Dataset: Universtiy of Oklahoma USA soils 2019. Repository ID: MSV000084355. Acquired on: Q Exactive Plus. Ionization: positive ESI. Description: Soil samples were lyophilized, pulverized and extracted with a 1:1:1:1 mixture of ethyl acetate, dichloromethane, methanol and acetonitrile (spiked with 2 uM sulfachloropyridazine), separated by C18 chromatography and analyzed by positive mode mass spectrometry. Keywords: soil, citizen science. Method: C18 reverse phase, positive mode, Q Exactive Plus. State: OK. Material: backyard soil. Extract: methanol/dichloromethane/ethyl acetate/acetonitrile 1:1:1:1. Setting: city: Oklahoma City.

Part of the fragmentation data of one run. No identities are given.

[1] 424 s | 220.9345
56.9654 86
57.0706 132
76.0569 17
81.0701 28
90.9771 999
156.9754 20
174.9849 115
175.1283 20
177.1038 25
198.0007 79

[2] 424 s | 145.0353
60.9873 20
62.9297 337
78.9973 28
84.9603 54
97.0079 150
103.9558 92
104.0087 33
121.9662 706
122.0193 999
145.0351 200

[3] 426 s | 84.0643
56.0502 999
77.1056 48

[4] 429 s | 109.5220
69.0454 41
72.9376 39
77.9992 145
86.0068 39
87.0044 999
90.9481 36
96.0096 123
98.0141 37

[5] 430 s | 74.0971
56.0502 123
57.0342 54
57.0705 10
74.0970 999

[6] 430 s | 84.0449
56.0502 210
59.0099 9
67.0546 12
84.0448 999

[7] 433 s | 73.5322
51.9669 96
56.0502 740
57.0342 220
60.5216 107
61.2230 105
69.8961 999

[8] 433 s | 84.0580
56.0502 674
73.0426 33
84.0559 999

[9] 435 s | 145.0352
60.9873 24
62.9297 455
78.9972 31
84.9601 83
97.0076 98
103.9555 146
104.0089 28
121.9662 999
122.0192 761
145.0350 221

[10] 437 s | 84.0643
56.0501 999

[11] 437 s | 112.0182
55.0236 61
56.9654 287
77.0133 402
84.0809 69
89.0023 999
98.0074 837
100.0115 54
112.0182 136

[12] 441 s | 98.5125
56.0501 36
56.9655 999
57.0455 122
70.0656 63

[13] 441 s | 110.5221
56.9655 70
69.0452 77
72.9377 86
77.9992 124
87.0045 999
88.0046 254
88.0234 54
96.0096 110
97.0099 136
99.0140 60

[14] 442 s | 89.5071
61.0292 82
72.0450 198
72.0813 999

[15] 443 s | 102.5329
54.9547 17
56.9655 999
70.0129 88
79.0183 374
88.0235 125
96.8721 17

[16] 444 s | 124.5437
83.0608 999
84.0449 168
84.0561 218
107.0607 287

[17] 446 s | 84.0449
56.0502 212
64.8838 11
68.9893 10
84.0448 999

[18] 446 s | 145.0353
60.9870 21
62.9297 535
78.9977 29
84.9602 22
97.0079 70
103.9558 149
121.9662 999
122.0193 567
145.0353 165

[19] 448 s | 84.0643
56.0501 999
72.0327 55

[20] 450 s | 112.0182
56.9655 102
77.0132 88
86.0184 54
88.0042 55
89.0022 999
98.0076 757
100.0115 97
100.0292 60
107.0131 51
112.0182 276

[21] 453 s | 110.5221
56.9654 65
69.0453 77
72.9376 71
77.9992 142
87.0045 999
88.0046 405
90.9482 43
96.0097 131
97.0099 229
99.0136 92

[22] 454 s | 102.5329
56.9655 999
70.0134 82
79.0184 372
88.0234 143
95.9920 18

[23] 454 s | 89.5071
61.0290 321
70.0657 57
72.0448 75
72.0814 999

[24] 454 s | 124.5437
83.0608 999
84.0449 154
84.0561 177
107.0605 234

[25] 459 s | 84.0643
56.0502 999
71.0852 123
71.0887 95

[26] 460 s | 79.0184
54.1262 49
54.3853 54
55.7330 68
61.0114 74
62.0191 52
63.9983 444
69.0581 50
69.5342 763
77.4063 57
79.0217 999

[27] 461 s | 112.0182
56.9655 91
68.0080 55
77.0133 172
88.0046 49
89.0023 999
98.0075 693
112.0180 188

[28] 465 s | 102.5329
56.9655 999
70.0131 101
79.0183 421
88.0235 120

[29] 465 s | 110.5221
56.9655 44
69.0453 106
72.9376 76
77.9991 140
87.0044 999
88.0046 597
90.9481 47
96.0096 128
97.0098 276
99.0140 92

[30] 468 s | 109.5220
67.0548 43
68.9939 24
69.0453 66
72.9376 51
77.9993 149
86.0067 56
87.0045 999
90.9482 35
96.0097 120
98.0139 78
